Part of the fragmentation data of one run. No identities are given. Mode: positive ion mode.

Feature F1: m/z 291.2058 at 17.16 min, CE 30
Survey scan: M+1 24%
57.0709 3
58.0660 3
71.0863 3
101.0603 2
109.1014 4
121.0291 3
169.0871 3
219.1746 100
220.1786 6
242.2483 3

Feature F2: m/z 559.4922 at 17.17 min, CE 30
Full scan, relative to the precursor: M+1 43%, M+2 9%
122.9933 8
138.9884 13
156.9993 11
181.0704 10
377.2892 100
378.2919 14
415.3448 8
433.3564 76
434.3590 13
489.4180 11

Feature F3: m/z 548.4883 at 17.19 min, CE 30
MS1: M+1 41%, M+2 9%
199.0452 7
345.2656 10
361.2610 8
363.2763 100
364.2767 14
379.2684 12
401.3239 8
417.3177 7
419.3400 55
420.3361 9

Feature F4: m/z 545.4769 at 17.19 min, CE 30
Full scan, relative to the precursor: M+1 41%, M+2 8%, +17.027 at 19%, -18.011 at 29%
138.9870 14
156.9976 13
181.0706 10
363.2762 10
375.2739 7
377.2894 100
378.2922 12
433.3567 69
434.3594 9
489.4184 10

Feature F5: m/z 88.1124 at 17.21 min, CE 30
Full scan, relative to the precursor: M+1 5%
55.0552 26
56.0586 3
60.0818 6
70.0657 100
72.9988 5

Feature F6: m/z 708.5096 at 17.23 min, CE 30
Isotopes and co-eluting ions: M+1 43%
439.2081 10
467.3165 21
495.2619 100
496.2670 18
521.3707 8
523.3868 10
551.3271 92
552.3346 19
607.3903 30
608.3978 8

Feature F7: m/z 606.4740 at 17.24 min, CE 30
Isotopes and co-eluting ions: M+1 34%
57.0709 9
200.9707 24
216.9662 34
230.9812 7
257.0316 26
383.1388 10
437.2587 22
439.2075 48
495.2621 100
551.3262 9

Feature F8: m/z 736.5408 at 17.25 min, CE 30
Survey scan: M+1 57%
74.0971 100
75.1003 2

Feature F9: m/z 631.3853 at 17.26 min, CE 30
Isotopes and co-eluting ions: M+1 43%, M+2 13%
254.9804 12
295.0492 10
311.0432 13
407.2448 10
433.1858 100
434.1878 17
451.1989 29
463.3083 12
465.2160 13
489.2543 27

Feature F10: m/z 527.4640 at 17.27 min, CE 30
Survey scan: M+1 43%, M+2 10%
122.9933 11
138.9883 28
141.0039 10
156.9991 43
181.0703 13
197.0673 10
375.2739 11
377.2890 100
378.2918 13
433.3562 30

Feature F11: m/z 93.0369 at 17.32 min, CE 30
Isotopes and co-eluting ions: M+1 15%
53.0394 20
61.0292 100
79.0217 70
91.0552 35
93.0376 22

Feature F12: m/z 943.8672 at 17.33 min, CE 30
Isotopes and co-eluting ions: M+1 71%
199.0451 10
363.2768 100
364.2768 13
377.2906 13
379.2715 10
417.3207 7
419.3409 67
420.3358 11
435.3300 7
475.4026 9

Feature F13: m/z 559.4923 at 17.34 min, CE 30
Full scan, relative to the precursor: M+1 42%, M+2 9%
122.9934 9
138.9884 13
156.9993 10
181.0704 10
377.2891 100
378.2917 13
415.3446 9
433.3563 76
434.3591 13
489.4175 11

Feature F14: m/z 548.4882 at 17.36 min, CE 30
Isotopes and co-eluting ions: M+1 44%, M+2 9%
199.0449 8
345.2652 10
361.2610 8
363.2764 100
364.2766 14
377.2914 7
379.2676 11
401.3247 8
419.3403 52
420.3362 9

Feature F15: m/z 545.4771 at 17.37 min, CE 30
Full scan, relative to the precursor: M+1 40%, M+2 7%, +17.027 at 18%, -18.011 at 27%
138.9885 14
156.9975 12
181.0705 9
363.2762 10
375.2739 8
377.2893 100
378.2924 12
433.3565 67
434.3596 10
489.4180 9

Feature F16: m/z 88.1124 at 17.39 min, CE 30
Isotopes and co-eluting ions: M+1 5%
55.0552 33
56.0586 4
60.0819 7
68.0504 3
70.0657 100
72.9988 3

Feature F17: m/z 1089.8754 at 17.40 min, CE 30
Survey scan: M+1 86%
383.1395 1
439.1999 14
440.2049 1
495.2618 100
496.2669 16
551.3271 74
552.3334 12
607.3903 21
608.4000 5
663.4553 2

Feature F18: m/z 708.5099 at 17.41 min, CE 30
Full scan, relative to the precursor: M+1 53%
411.2574 7
439.2080 10
467.3165 22
495.2617 100
496.2667 19
521.3696 7
523.3857 11
551.3270 87
552.3348 19
607.3899 31

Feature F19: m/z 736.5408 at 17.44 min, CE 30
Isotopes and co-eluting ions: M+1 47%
57.0709 1
74.0971 100
75.1004 2

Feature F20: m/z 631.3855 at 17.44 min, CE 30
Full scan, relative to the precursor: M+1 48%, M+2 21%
236.9684 10
254.9802 13
295.0494 11
311.0436 13
433.1858 100
434.1879 16
451.1987 27
463.3080 13
465.2156 12
489.2538 28

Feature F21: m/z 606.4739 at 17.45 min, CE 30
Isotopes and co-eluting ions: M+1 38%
57.0709 10
200.9708 28
214.9853 7
216.9662 35
257.0316 30
383.1393 10
437.2586 23
439.2077 52
495.2620 100
551.3281 8

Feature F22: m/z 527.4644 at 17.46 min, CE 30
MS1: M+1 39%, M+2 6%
122.9934 12
138.9884 28
141.0039 10
156.9992 39
181.0703 13
197.0648 10
375.2742 11
377.2892 100
378.2921 12
433.3566 28

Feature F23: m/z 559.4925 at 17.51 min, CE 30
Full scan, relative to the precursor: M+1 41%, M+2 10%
122.9934 8
138.9884 12
156.9993 10
181.0704 10
377.2891 100
378.2918 15
415.3445 9
433.3563 75
434.3591 13
489.4180 11

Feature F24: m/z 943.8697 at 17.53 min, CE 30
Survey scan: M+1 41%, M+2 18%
199.0445 10
363.2762 100
364.2758 13
377.2894 15
379.2691 12
419.3402 70
420.3363 11
433.3583 7
435.3303 7
475.4028 9

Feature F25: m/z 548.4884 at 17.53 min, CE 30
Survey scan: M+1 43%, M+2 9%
199.0449 8
345.2656 11
361.2613 8
363.2764 100
364.2769 12
377.2913 6
379.2687 12
401.3243 8
419.3404 50
420.3362 9

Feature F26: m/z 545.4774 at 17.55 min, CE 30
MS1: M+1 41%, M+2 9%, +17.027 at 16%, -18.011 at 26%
138.9871 14
156.9976 11
181.0706 9
363.2758 11
377.2893 100
378.2922 13
415.3448 9
433.3567 66
434.3595 10
489.4181 9

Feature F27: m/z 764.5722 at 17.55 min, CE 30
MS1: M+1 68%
57.0709 1
58.0658 1
74.0972 2
100.1122 1
102.1286 100
103.1314 3

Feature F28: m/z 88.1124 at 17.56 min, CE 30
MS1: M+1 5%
55.0552 40
56.0586 6
60.0818 6
70.0657 100
72.9988 5

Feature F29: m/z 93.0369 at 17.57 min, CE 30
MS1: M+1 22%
53.0394 31
61.0293 100
77.0057 48
79.0217 79
91.0544 35

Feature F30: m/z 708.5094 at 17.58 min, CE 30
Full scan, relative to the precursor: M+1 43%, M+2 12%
439.2074 11
467.3168 21
495.2619 100
496.2674 18
521.3713 8
523.3864 9
551.3272 87
552.3348 18
607.3901 31
608.3989 8

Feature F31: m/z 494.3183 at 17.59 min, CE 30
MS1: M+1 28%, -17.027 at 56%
57.0706 15
171.0135 8
253.0417 18
309.1074 65
327.0756 10
365.1687 100
366.1703 11
383.1393 28
423.2940 10
439.1998 25

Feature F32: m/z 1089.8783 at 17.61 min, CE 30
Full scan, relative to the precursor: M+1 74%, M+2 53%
439.1996 13
440.2048 1
495.2619 100
496.2668 15
551.3271 71
552.3350 12
607.3901 20
608.3976 4
663.4556 2

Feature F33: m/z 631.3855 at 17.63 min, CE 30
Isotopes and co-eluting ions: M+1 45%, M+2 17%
254.9804 13
293.0312 10
295.0495 10
311.0432 12
433.1857 100
434.1879 15
451.1987 27
463.3083 12
465.2158 13
489.2541 27

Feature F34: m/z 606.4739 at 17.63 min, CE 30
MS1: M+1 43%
57.0709 8
200.9707 27
216.9662 34
257.0316 29
258.0349 7
383.1400 9
437.2584 23
439.2075 49
495.2620 100
551.3276 10

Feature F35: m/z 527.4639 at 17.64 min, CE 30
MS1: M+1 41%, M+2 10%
122.9934 17
138.9883 33
141.0039 10
156.9992 35
181.0704 14
197.0648 9
375.2739 12
377.2893 100
378.2921 14
433.3568 27

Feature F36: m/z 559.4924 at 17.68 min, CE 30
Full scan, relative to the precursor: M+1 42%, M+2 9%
122.9923 9
138.9870 13
156.9975 10
181.0705 11
377.2892 100
378.2918 14
415.3445 9
433.3565 74
434.3593 12
489.4179 11

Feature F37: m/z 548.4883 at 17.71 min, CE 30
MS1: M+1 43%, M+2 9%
345.2656 10
361.2609 9
363.2764 100
364.2767 15
377.2910 7
379.2687 12
401.3239 7
419.3401 53
420.3361 9
435.3297 7

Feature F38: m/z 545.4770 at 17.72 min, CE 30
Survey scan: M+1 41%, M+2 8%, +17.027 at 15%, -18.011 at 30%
122.9922 8
138.9870 13
156.9975 11
181.0706 10
363.2767 10
377.2894 100
378.2925 12
433.3568 70
434.3596 10
489.4185 10

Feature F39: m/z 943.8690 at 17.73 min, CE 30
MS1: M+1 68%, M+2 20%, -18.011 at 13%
199.0451 10
361.2560 7
363.2764 100
364.2769 11
377.2896 14
379.2711 12
419.3403 70
420.3368 10
435.3305 9
475.4028 12

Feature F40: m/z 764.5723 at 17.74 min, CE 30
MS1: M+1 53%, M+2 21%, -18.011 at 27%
58.0659 1
74.0972 2
100.1130 1
102.1286 100
103.1313 3

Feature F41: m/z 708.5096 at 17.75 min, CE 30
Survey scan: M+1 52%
411.2579 8
439.2081 11
467.3169 22
495.2618 100
496.2673 18
521.3708 8
523.3856 11
551.3271 86
552.3351 17
607.3899 28

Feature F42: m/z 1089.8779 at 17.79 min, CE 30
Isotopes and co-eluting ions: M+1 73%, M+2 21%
439.2075 12
440.2079 2
495.2620 100
496.2671 14
551.3273 73
552.3354 13
607.3901 22
608.3976 4
663.4537 2

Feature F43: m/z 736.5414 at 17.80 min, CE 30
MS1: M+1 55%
74.0971 100
75.1004 2

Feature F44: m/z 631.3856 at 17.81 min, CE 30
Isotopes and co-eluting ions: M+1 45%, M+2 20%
254.9802 14
293.0312 10
295.0493 10
311.0431 13
433.1856 100
434.1879 14
451.1986 28
463.3082 12
465.2162 12
489.2539 27

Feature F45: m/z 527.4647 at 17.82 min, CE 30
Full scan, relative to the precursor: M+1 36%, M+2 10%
122.9935 15
138.9883 32
141.0039 10
156.9992 35
181.0703 14
197.0648 8
375.2737 10
377.2890 100
378.2917 12
433.3564 27

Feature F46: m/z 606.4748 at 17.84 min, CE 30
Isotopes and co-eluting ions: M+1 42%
57.0709 6
200.9689 15
214.9862 4
216.9640 19
257.0323 17
383.1397 10
437.2584 13
439.2076 49
495.2617 100
551.3269 8

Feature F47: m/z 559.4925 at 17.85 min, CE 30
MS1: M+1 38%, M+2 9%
122.9923 9
138.9871 13
156.9977 10
181.0705 9
377.2895 100
378.2924 15
415.3452 10
433.3568 70
434.3512 13
489.4182 10

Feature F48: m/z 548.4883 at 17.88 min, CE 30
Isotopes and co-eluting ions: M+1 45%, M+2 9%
199.0450 8
345.2661 11
361.2611 9
363.2764 100
364.2768 12
379.2683 11
401.3247 8
417.3188 7
419.3404 53
420.3359 9

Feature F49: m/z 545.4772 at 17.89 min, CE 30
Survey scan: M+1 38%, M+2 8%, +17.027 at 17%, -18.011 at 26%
122.9924 9
138.9872 14
156.9977 11
181.0707 10
363.2761 11
377.2894 100
378.2921 14
433.3567 69
434.3595 11
489.4176 10

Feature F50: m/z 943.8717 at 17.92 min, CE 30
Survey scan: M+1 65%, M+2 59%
199.0449 11
363.2764 100
364.2768 14
377.2898 15
379.2703 12
419.3405 69
420.3358 10
433.3592 6
435.3308 8
475.4028 11

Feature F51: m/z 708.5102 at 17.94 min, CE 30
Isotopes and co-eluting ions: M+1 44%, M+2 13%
439.1999 10
467.3169 20
495.2620 100
496.2672 20
521.3697 7
523.3862 10
551.3273 88
552.3353 20
607.3903 31
608.4002 7

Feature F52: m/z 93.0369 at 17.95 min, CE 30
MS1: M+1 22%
61.0293 72
69.9751 32
77.0064 58
79.0217 100
79.8699 31
80.0707 32
91.0552 79
93.0367 93

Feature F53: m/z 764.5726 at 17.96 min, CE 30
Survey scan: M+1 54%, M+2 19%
58.0658 1
74.0972 2
102.1286 100
103.1312 3

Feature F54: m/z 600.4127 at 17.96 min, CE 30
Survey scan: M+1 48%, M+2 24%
216.9638 27
221.1018 27
232.9584 73
250.9701 27
277.1643 23
417.3203 15
473.3841 100
474.3909 37
529.4481 37
530.4550 20

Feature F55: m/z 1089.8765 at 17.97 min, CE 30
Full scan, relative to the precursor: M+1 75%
383.1424 1
439.2080 13
440.2045 2
495.2619 100
496.2671 13
551.3272 73
552.3350 11
607.3901 21
608.3983 4
663.4540 2

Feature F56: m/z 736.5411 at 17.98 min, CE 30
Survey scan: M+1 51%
74.0971 100
75.1004 2

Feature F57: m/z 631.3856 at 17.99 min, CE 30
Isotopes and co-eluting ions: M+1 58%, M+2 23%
254.9804 13
293.0309 10
295.0495 11
311.0432 13
433.1858 100
434.1877 17
451.1988 27
463.3082 12
465.2157 11
489.2541 27

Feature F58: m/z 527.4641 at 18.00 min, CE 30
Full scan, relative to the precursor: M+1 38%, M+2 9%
122.9935 14
138.9884 32
141.0040 11
156.9993 36
181.0704 13
197.0649 9
375.2741 11
377.2893 100
378.2921 13
433.3569 27

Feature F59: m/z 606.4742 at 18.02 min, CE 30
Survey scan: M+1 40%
57.0701 6
200.9693 15
216.9644 20
257.0326 17
258.0322 4
383.1399 11
437.2588 11
439.2078 49
495.2619 100
551.3262 8

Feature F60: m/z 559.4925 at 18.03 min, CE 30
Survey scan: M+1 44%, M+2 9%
122.9934 8
138.9885 13
156.9975 9
181.0705 10
377.2892 100
378.2921 12
415.3448 10
433.3564 75
434.3594 11
489.4181 11

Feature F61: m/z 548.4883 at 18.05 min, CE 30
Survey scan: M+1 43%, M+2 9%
199.0449 8
345.2654 11
361.2612 9
363.2764 100
364.2764 13
379.2672 12
401.3246 8
419.3404 52
420.3357 7
435.3288 7

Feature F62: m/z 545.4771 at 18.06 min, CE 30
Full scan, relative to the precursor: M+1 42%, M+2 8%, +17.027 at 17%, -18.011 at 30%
122.9923 9
138.9886 14
156.9976 11
181.0705 10
363.2764 10
377.2895 100
378.2926 14
433.3568 68
434.3515 11
489.4181 9

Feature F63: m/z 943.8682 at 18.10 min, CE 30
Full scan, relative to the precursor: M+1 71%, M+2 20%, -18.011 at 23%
199.0449 12
363.2764 100
364.2770 12
377.2907 12
379.2694 11
419.3402 71
420.3359 10
435.3312 8
475.4029 11
943.8546 7

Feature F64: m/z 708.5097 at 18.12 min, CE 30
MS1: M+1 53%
439.2073 10
467.3166 19
495.2620 100
496.2672 18
521.3704 7
523.3875 10
551.3273 93
552.3353 19
607.3902 32
608.3979 8

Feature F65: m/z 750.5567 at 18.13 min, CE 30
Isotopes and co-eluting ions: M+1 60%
57.0709 2
70.0662 2
88.1131 100
89.1162 3
119.0891 1
143.1254 2
495.2622 5
551.3278 5
552.3354 1
607.3925 2

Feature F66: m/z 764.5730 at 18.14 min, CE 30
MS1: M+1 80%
74.0971 2
102.1286 100
103.1314 3

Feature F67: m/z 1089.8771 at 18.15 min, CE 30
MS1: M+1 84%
439.2077 13
440.2043 1
495.2618 100
496.2667 15
551.3271 73
552.3349 12
607.3898 20
608.3984 4
663.4543 2

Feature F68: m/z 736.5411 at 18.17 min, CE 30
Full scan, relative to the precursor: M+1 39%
74.0971 100
75.1003 2

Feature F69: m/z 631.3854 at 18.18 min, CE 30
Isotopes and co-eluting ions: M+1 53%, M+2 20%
254.9805 13
295.0496 11
311.0430 13
407.2449 13
433.1857 100
434.1877 16
451.1986 30
463.3087 16
465.2159 12
489.2540 27

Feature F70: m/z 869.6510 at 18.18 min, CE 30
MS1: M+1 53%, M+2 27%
254.9805 10
311.0435 12
351.1132 13
433.1858 100
434.1878 15
451.1985 29
465.2163 13
489.2541 43
585.3781 11
693.5348 9

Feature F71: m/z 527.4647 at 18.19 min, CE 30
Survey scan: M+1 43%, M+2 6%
122.9935 13
138.9884 30
141.0040 10
156.9993 38
181.0703 13
197.0648 9
375.2738 11
377.2893 100
378.2919 12
433.3566 27

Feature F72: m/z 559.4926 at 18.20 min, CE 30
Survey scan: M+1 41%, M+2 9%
122.9923 9
138.9870 12
156.9976 9
181.0705 10
377.2892 100
378.2921 13
415.3448 10
433.3564 70
434.3594 11
489.4179 10

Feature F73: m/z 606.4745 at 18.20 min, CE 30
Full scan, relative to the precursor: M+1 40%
57.0701 8
200.9692 22
216.9643 31
234.9750 6
257.0326 25
383.1401 10
437.2586 17
439.2077 53
495.2617 100
551.3269 10

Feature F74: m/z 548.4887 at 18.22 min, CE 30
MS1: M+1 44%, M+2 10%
199.0451 7
345.2656 11
361.2610 7
363.2764 100
364.2764 12
379.2685 12
401.3248 8
417.3183 7
419.3401 51
420.3361 7

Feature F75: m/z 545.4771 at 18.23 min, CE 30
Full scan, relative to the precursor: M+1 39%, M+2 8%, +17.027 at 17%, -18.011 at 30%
138.9884 15
156.9975 11
181.0704 10
363.2758 11
375.2739 8
377.2894 100
378.2921 12
433.3567 69
434.3594 11
489.4181 9

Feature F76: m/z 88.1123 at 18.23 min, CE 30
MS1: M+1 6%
55.0552 67
56.0586 10
59.0502 3
60.0818 6
70.0657 100
72.9988 4

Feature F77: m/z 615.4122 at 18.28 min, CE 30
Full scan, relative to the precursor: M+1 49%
89.0605 5
246.9750 4
473.2815 4
529.3408 4
569.4036 100
570.4102 24
587.4243 27
588.4240 6
597.4059 9
601.4291 10

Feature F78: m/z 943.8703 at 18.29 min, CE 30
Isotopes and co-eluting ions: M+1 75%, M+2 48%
199.0449 10
363.2764 100
364.2772 14
377.2901 12
379.2706 11
419.3405 64
420.3359 9
433.3508 7
435.3311 8
475.4027 12

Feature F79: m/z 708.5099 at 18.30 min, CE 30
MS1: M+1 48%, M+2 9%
411.2563 5
439.2065 10
467.3175 16
495.2621 100
496.2683 17
523.3883 6
551.3277 88
552.3358 20
607.3915 33
608.3999 7

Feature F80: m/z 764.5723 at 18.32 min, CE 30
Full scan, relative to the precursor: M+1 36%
57.0709 1
58.0659 1
74.0972 2
100.1130 1
102.1286 100
103.1313 3

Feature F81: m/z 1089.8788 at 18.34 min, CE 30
439.1997 12
440.2094 2
495.2621 100
496.2671 15
551.3274 74
552.3351 12
607.3900 21
608.4000 4
663.4478 2

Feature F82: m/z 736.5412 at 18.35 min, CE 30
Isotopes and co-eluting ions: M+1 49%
74.0971 100
75.1003 2

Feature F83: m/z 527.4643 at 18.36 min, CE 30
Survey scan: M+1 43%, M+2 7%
122.9935 12
138.9884 28
141.0039 12
156.9993 46
181.0704 15
197.0648 10
375.2740 11
377.2893 100
378.2921 14
433.3568 28

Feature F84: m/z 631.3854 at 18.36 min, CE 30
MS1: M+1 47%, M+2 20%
236.9679 9
254.9804 13
293.0312 10
295.0494 11
311.0435 12
433.1857 100
434.1879 17
451.1987 27
465.2159 11
489.2540 26

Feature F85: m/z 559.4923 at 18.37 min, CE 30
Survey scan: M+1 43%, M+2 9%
122.9934 8
138.9884 13
156.9975 10
181.0705 10
377.2892 100
378.2917 12
415.3450 9
433.3564 73
434.3592 10
489.4182 12

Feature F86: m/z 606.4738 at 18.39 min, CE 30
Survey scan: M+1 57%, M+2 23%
57.0709 7
200.9708 20
216.9662 25
241.0364 5
257.0316 21
383.1398 11
437.2586 16
439.2075 48
495.2620 100
551.3276 8

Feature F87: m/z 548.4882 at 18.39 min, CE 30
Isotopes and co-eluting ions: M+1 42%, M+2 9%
199.0450 6
345.2659 11
361.2608 9
363.2764 100
364.2763 11
377.2898 7
379.2684 12
401.3241 8
419.3403 54
435.3287 7

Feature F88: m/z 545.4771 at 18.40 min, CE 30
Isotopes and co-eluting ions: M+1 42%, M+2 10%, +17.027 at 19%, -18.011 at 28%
122.9934 8
138.9871 13
156.9976 11
181.0706 9
363.2764 10
377.2895 100
378.2921 14
433.3568 67
434.3598 10
489.4182 9

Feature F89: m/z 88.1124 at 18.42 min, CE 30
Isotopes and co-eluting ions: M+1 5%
55.0552 53
56.0586 7
60.0818 6
68.0504 3
70.0657 100
71.0692 2
72.9988 5

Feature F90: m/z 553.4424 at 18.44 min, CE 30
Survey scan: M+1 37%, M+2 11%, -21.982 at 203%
57.0709 43
201.0059 81
219.0140 49
365.2747 35
366.2785 67
367.2764 84
423.3359 67
441.2024 44
497.2745 54
553.4443 100

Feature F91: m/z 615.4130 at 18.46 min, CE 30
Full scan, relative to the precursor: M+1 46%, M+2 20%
89.0605 4
439.2953 3
529.3414 3
569.4036 100
570.4099 22
587.4249 24
588.4234 6
597.4067 10
601.4305 9
615.4148 5

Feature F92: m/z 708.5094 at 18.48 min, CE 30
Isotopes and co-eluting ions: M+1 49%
411.2588 4
439.1995 9
467.3165 13
495.2621 100
496.2676 15
523.3856 6
551.3273 86
552.3348 20
607.3899 28
608.3997 8

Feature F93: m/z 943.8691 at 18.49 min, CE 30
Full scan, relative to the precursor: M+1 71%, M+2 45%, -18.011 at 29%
199.0451 9
363.2764 100
364.2772 17
377.2905 11
379.2711 8
419.3402 62
420.3359 9
433.3569 7
435.3315 6
475.4027 10

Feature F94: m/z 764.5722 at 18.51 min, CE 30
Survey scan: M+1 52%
57.0705 2
58.0660 1
71.0863 1
74.0971 2
85.1018 1
100.1121 2
102.1286 100
103.1315 2
330.8329 1
592.1921 1

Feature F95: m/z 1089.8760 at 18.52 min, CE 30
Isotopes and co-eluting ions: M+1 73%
131.0910 2
399.9248 2
439.2023 13
495.2629 100
496.2693 16
543.2283 2
551.3299 76
552.3387 9
607.3938 18
608.3995 5

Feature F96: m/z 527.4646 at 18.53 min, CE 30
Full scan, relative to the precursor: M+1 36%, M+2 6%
138.9883 15
141.0039 12
156.9992 58
172.9925 10
181.0704 14
197.0648 11
375.2738 11
377.2892 100
378.2920 14
433.3565 30

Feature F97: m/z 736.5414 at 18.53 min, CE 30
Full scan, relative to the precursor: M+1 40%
69.5419 2
74.0971 100
75.1003 2

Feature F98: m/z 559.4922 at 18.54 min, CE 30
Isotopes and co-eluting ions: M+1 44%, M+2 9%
122.9933 7
138.9884 11
156.9975 13
181.0705 9
237.1344 8
377.2893 100
378.2922 14
433.3566 72
434.3593 12
489.4184 11

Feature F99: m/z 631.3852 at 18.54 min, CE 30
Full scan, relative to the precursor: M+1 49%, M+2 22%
236.9684 9
254.9806 12
293.0312 11
295.0495 9
311.0435 13
433.1859 100
434.1884 15
451.1990 30
465.2164 13
489.2539 26

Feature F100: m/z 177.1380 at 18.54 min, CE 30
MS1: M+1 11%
84.9606 68
100.9584 25
116.9514 18
117.9595 9
118.9671 8
119.9752 12
134.0971 26
134.9631 7
149.0233 12
177.1379 100

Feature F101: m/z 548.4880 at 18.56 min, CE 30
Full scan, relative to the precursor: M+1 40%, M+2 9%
199.0450 7
345.2660 9
361.2617 7
363.2764 100
364.2774 14
377.2909 7
379.2697 14
401.3238 7
419.3406 54
420.3365 9

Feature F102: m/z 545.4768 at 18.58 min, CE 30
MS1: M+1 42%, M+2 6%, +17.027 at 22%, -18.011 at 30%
138.9871 10
156.9976 16
181.0707 11
197.0651 8
363.2764 10
377.2893 100
378.2917 12
433.3566 70
434.3597 12
489.4175 11

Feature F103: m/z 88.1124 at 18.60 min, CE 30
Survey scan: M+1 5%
55.0552 41
56.0586 6
60.0818 5
68.0499 3
69.0707 3
70.0657 100
72.9988 8

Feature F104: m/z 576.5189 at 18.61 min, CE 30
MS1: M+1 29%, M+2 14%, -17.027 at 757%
81.0811 42
94.9554 47
180.0168 44
239.0021 50
269.7457 47
300.2711 47
335.0622 41
341.7216 48
455.2620 100

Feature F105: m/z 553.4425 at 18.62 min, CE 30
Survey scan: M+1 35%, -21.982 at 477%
201.0063 100
215.0218 24
219.0175 93
229.0361 28
233.0326 36
243.0514 29
367.2759 31
441.2053 26
497.2752 29
553.4453 25

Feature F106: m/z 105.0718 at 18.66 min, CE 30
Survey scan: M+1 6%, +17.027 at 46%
58.0660 4
60.0818 22
70.8861 5
72.0498 4
72.9379 5
73.0462 62
79.0010 3
90.0605 8
91.0568 100

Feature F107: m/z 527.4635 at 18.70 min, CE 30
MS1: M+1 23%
138.9885 12
141.0040 11
156.9993 52
172.9925 9
181.0707 14
197.0654 9
375.2749 10
377.2898 100
378.2923 13
433.3486 29

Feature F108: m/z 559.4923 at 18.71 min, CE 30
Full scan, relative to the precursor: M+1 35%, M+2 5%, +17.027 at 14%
156.9977 21
181.0707 10
197.0653 8
237.1345 9
377.2892 100
378.2921 15
391.3053 9
433.3565 79
434.3598 14
489.4181 13

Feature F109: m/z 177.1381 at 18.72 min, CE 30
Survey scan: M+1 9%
84.9605 32
100.9592 23
116.9525 10
117.9595 6
119.9753 8
134.0970 26
144.9486 6
149.0233 8
162.9588 5
177.1379 100

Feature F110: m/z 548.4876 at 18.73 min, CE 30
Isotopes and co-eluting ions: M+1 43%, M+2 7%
199.0449 11
255.1078 6
363.2764 100
364.2766 13
377.2898 12
379.2682 14
419.3405 56
420.3437 8
435.3268 7
475.4015 7

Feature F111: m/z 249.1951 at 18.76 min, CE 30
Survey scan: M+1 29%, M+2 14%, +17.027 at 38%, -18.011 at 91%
57.0705 3
58.0660 32
140.1440 12
161.0962 12
193.1214 5
203.1561 4
204.1371 100
205.1397 5
234.9882 6
249.1960 18

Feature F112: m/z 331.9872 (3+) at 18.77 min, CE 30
77.0064 12
98.9845 36
117.0736 32
131.0895 19
135.0833 16
140.1439 100
281.2660 18
299.2761 32
603.5482 18
715.6733 18

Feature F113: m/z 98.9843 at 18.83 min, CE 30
55.0552 1
56.9431 1
58.0660 1
69.0342 1
70.0657 1
71.0499 1
83.0862 1
98.9845 100

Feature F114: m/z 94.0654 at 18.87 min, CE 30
61.0293 4
67.0552 4
94.0657 100

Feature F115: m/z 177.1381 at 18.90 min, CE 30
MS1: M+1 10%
84.9605 9
88.0223 2
100.9583 9
116.9526 4
117.9595 3
118.9682 2
119.9752 3
134.0970 26
149.0233 3
177.1379 100

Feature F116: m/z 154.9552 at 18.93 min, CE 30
90.9037 96
95.0863 5
99.0042 3
108.9146 10
109.1014 3
113.0192 48
122.9303 100
127.0351 6
140.9405 85
154.9559 17

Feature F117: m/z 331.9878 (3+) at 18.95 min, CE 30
98.9845 8
117.0737 9
140.1441 100
141.1472 8
299.2765 9
371.8513 11
427.9079 12
603.5507 19
715.6745 20
716.6926 8

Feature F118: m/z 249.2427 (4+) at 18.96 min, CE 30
140.1440 65
141.1471 6
161.0974 11
204.1373 100
221.9994 5
234.9884 9
302.2798 7
358.3436 10
464.4194 14
576.5448 9

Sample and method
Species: Homo sapiens
MS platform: Agilent 6545 QTOF
Strain: MDA-MB-231
Genotype: control (empty vector)
Material: breast cancer cells
Extract: 80% methanol
This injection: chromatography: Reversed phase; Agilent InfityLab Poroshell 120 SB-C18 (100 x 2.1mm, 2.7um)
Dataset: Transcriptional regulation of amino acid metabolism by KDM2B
